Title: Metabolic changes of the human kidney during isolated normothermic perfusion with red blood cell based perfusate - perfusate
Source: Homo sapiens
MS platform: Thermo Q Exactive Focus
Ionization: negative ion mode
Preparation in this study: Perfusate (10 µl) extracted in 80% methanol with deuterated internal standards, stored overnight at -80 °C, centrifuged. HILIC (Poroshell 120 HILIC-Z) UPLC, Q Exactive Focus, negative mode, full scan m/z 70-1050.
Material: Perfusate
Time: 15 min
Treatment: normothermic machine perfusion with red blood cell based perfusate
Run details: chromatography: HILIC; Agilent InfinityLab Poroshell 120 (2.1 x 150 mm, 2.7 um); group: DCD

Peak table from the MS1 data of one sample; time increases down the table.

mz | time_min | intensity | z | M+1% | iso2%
174.894 | 17.58 | 1.4e5 | - | - | -
119.069 | 17.61 | 5.5e4 | - | - | -
181.071 | 17.61 | 4.7e4 | - | - | -
175.019 | 17.62 | 1.3e5 | - | - | -
119.070 | 17.62 | 5.1e4 | - | - | -
143.071 | 17.62 | 7.9e4 | - | - | -
136.991 | 17.63 | 7.1e4 | - | - | -
115.007 | 17.65 | 1.9e5 | - | - | -
151.040 | 17.70 | 3.9e4 | - | - | -
434.833 | 17.70 | 3.8e4 | - | - | -
78.958 | 17.70 | 1.5e5 | - | - | -
175.017 | 17.71 | 1.3e5 | - | - | -
118.999 | 17.71 | 4.4e4 | - | - | -
124.040 | 17.73 | 6.7e4 | - | - | -
175.020 | 17.74 | 1.0e5 | - | - | -
174.895 | 17.76 | 1.4e5 | - | - | -
119.000 | 17.76 | 5.2e4 | - | - | -
78.958 | 17.78 | 1.5e5 | - | - | -
80.975 | 17.80 | 1.1e5 | - | - | -
78.958 | 17.83 | 1.4e5 | - | - | -
175.016 | 17.83 | 5.6e4 | - | - | -
92.034 | 17.86 | 2.6e5 | - | - | -
175.018 | 17.86 | 1.4e5 | - | - | -
245.015 | 17.86 | 1.1e5 | - | - | -
228.004 | 17.87 | 1.0e5 | - | - | -
76.970 | 17.87 | 5.9e4 | - | - | -
250.145 | 17.88 | 6.3e4 | - | - | -
174.893 | 17.88 | 1.3e5 | - | - | -
118.999 | 17.88 | 4.5e4 | - | - | -
119.000 | 17.89 | 5.3e4 | - | - | -
125.900 | 17.89 | 3.5e4 | - | - | -
174.894 | 17.91 | 1.3e5 | - | - | -
78.958 | 17.92 | 1.5e5 | - | - | -
175.020 | 17.93 | 1.1e5 | - | - | -
119.070 | 17.93 | 4.5e4 | - | - | -
119.001 | 17.93 | 4.4e4 | - | - | -
119.069 | 17.94 | 5.7e4 | - | - | -
78.958 | 17.96 | 1.6e5 | - | - | -
78.959 | 18.00 | 1.3e5 | - | - | -
119.000 | 18.00 | 5.3e4 | - | - | -
174.895 | 18.00 | 1.4e5 | - | - | -
120.035 | 18.03 | 1.6e5 | - | - | -
119.000 | 18.05 | 5.3e4 | - | - | -
125.900 | 18.07 | 3.4e4 | - | - | -
96.970 | 18.08 | 2.6e5 | - | - | -
111.009 | 18.11 | 8.7e4 | - | - | -
78.959 | 18.14 | 1.3e5 | - | - | -
78.958 | 18.16 | 1.3e5 | - | - | -
174.893 | 18.17 | 1.1e5 | - | - | -
118.999 | 18.18 | 4.7e4 | - | - | -
119.070 | 18.20 | 4.6e4 | - | - | -
174.893 | 18.22 | 1.1e5 | - | - | -
420.925 | 18.22 | 3.2e4 | - | - | -
125.900 | 18.22 | 3.5e4 | - | - | -
174.895 | 18.24 | 1.3e5 | - | - | -
119.001 | 18.24 | 5.3e4 | - | - | -
256.871 | 18.27 | 5.6e4 | - | - | -
131.071 | 18.30 | 4.8e4 | - | - | -
236.971 | 18.30 | 3.9e4 | - | - | -
78.959 | 18.30 | 1.2e5 | - | - | -
175.016 | 18.30 | 8.5e4 | - | - | -
174.893 | 18.31 | 1.2e5 | - | - | -
105.019 | 18.32 | 1.3e5 | - | - | -
175.018 | 18.32 | 1.2e5 | - | - | -
76.970 | 18.33 | 6.8e4 | - | - | -
118.999 | 18.36 | 4.7e4 | - | - | -
360.958 | 18.36 | 8.6e4 | - | - | -
151.061 | 18.37 | 4.7e4 | - | - | -
229.001 | 18.38 | 7.9e4 | - | - | -
175.020 | 18.41 | 9.5e4 | - | - | -
342.947 | 18.42 | 5.1e4 | - | - | -
171.102 | 18.44 | 1.4e5 | - | - | -
324.937 | 18.45 | 6.8e4 | - | - | -
157.005 | 18.47 | 1.1e5 | - | - | -
78.959 | 18.49 | 9.1e4 | - | - | -
430.836 | 18.50 | 5.8e4 | - | - | -
335.848 | 18.50 | 3.8e4 | - | - | -
76.970 | 18.53 | 7.5e4 | - | - | -
156.012 | 18.58 | 6.6e4 | - | - | -
125.900 | 18.59 | 3.5e4 | - | - | -
384.903 | 18.59 | 3.3e4 | - | - | -
334.848 | 18.59 | 2.1e5 | - | - | -
276.879 | 18.59 | 8.0e4 | - | - | -
368.944 | 18.59 | 7.0e4 | 1 | 15 | -
412.826 | 18.59 | 4.4e4 | - | - | -
135.045 | 18.59 | 4.3e4 | - | - | -
173.072 | 18.60 | 6.2e4 | - | - | -
114.936 | 18.61 | 4.1e4 | - | - | -
119.069 | 18.61 | 5.7e4 | - | - | -
76.970 | 18.62 | 8.2e4 | - | - | -
167.987 | 18.63 | 5.2e4 | - | - | -
175.020 | 18.64 | 7.5e4 | - | - | -
306.926 | 18.67 | 3.3e4 | - | - | -
332.084 | 18.67 | 1.6e5 | - | - | -
313.900 | 18.67 | 4.8e4 | 1 | 23 | -
293.997 | 18.67 | 3.6e4 | - | - | -
352.859 | 18.68 | 2.9e5 | - | - | -
464.036 | 18.68 | 1.7e5 | - | - | -
350.861 | 18.68 | 3.8e4 | - | - | -
196.895 | 18.69 | 8.6e4 | - | - | -
76.970 | 18.70 | 8.5e4 | - | - | -
125.900 | 18.71 | 3.7e4 | - | - | -
168.980 | 18.71 | 1.5e5 | - | - | -
140.986 | 18.71 | 1.1e5 | - | - | -
390.878 | 18.71 | 6.4e4 | - | - | -
202.035 | 18.72 | 4.0e4 | - | - | -
372.970 | 18.74 | 4.1e4 | - | - | -
188.059 | 18.75 | 3.9e4 | - | - | -
92.034 | 18.78 | 2.2e5 | - | - | -
119.069 | 18.78 | 5.2e4 | - | - | -
122.033 | 18.78 | 3.4e4 | - | - | -
76.970 | 18.79 | 9.1e4 | - | - | -
343.994 | 18.79 | 2.3e5 | - | - | -
408.888 | 18.79 | 1.1e5 | - | - | -
424.077 | 18.79 | 4.2e4 | - | - | -
353.859 | 18.80 | 5.5e4 | - | - | -
125.900 | 18.80 | 4.2e4 | - | - | -
156.005 | 18.81 | 1.9e5 | - | - | -
331.910 | 18.82 | 8.6e4 | - | - | -
298.895 | 18.82 | 4.0e4 | - | - | -
428.911 | 18.82 | 4.1e4 | - | - | -
236.920 | 18.83 | 7.7e4 | - | - | -
254.931 | 18.83 | 7.4e4 | - | - | -
76.970 | 18.83 | 9.8e4 | - | - | -
235.922 | 18.85 | 1.1e5 | - | - | -
136.991 | 18.85 | 8.0e4 | - | - | -
122.025 | 18.85 | 4.1e4 | - | - | -
288.949 | 18.85 | 3.3e4 | - | - | -
294.890 | 18.87 | 1.5e5 | - | - | -
348.103 | 18.87 | 1.4e5 | - | - | -
180.900 | 18.87 | 9.0e4 | - | - | -
288.082 | 18.87 | 7.3e4 | - | - | -
76.970 | 18.88 | 8.4e4 | - | - | -
253.933 | 18.89 | 9.9e4 | - | - | -
158.952 | 18.90 | 4.4e4 | - | - | -
294.993 | 18.90 | 1.3e5 | - | - | -
265.148 | 18.90 | 8.0e4 | - | - | -
372.867 | 18.90 | 4.7e4 | - | - | -
388.893 | 18.90 | 3.9e4 | - | - | -
175.018 | 18.91 | 6.1e4 | - | - | -
119.070 | 18.91 | 5.1e4 | - | - | -
191.056 | 18.91 | 3.2e4 | - | - | -
309.174 | 18.91 | 3.2e4 | - | - | -
76.970 | 18.92 | 8.1e4 | - | - | -
254.938 | 18.93 | 4.3e4 | - | - | -
270.925 | 18.95 | 3.2e4 | - | - | -
118.999 | 18.97 | 5.0e4 | - | - | -
190.035 | 18.98 | 3.6e4 | - | - | -
167.983 | 18.98 | 2.1e5 | - | - | -
175.018 | 18.99 | 5.3e4 | - | - | -
174.899 | 18.99 | 4.8e4 | - | - | -
125.900 | 18.99 | 3.8e4 | - | - | -
314.897 | 19.00 | 3.9e4 | - | - | -
76.970 | 19.01 | 9.5e4 | - | - | -
288.082 | 19.01 | 8.0e4 | - | - | -
96.960 | 19.01 | 9.8e4 | - | - | -
119.069 | 19.01 | 5.1e4 | - | - | -
79.956 | 19.01 | 3.3e4 | - | - | -
110.975 | 19.03 | 3.7e4 | - | - | -
213.963 | 19.04 | 4.6e4 | - | - | -
356.907 | 19.06 | 4.9e4 | - | - | -
139.007 | 19.06 | 3.7e4 | - | - | -
76.970 | 19.07 | 9.6e4 | - | - | -
125.900 | 19.07 | 3.8e4 | - | - | -
349.098 | 19.08 | 8.4e4 | 1 | 20 | -
76.970 | 19.13 | 9.5e4 | - | - | -
174.899 | 19.13 | 5.1e4 | - | - | -
125.900 | 19.13 | 3.9e4 | - | - | -
316.044 | 19.14 | 1.1e5 | - | - | -
196.910 | 19.14 | 9.7e4 | - | - | -
163.024 | 19.16 | 3.4e4 | - | - | -
184.994 | 19.16 | 1.1e5 | - | - | -
216.853 | 19.16 | 8.3e4 | - | - | -
285.919 | 19.16 | 6.2e4 | - | - | -
197.903 | 19.16 | 4.4e4 | - | - | -
284.919 | 19.17 | 2.9e5 | - | - | -
78.958 | 19.17 | 4.4e4 | - | - | -
125.900 | 19.17 | 4.0e4 | - | - | -
112.955 | 19.18 | 4.5e4 | - | - | -
78.959 | 19.19 | 3.6e4 | - | - | -
78.958 | 19.21 | 4.5e4 | - | - | -
76.970 | 19.21 | 9.5e4 | - | - | -
119.001 | 19.25 | 4.6e4 | - | - | -
158.952 | 19.33 | 8.7e4 | - | - | -
78.959 | 19.33 | 3.9e4 | - | - | -
96.977 | 19.34 | 1.3e5 | - | - | -
76.970 | 19.35 | 1.1e5 | - | - | -
140.986 | 19.35 | 8.1e4 | - | - | -
270.062 | 19.35 | 4.6e4 | - | - | -
78.959 | 19.35 | 3.6e4 | - | - | -
147.946 | 19.36 | 4.6e4 | - | - | -
167.057 | 19.37 | 2.0e5 | - | - | -
273.883 | 19.37 | 1.4e5 | - | - | -
236.929 | 19.37 | 8.6e4 | - | - | -
125.900 | 19.39 | 4.4e4 | - | - | -
148.973 | 19.39 | 3.9e4 | - | - | -
96.977 | 19.39 | 1.3e5 | - | - | -
290.077 | 19.40 | 3.6e4 | - | - | -
118.999 | 19.42 | 4.5e4 | - | - | -
76.970 | 19.43 | 1.1e5 | - | - | -
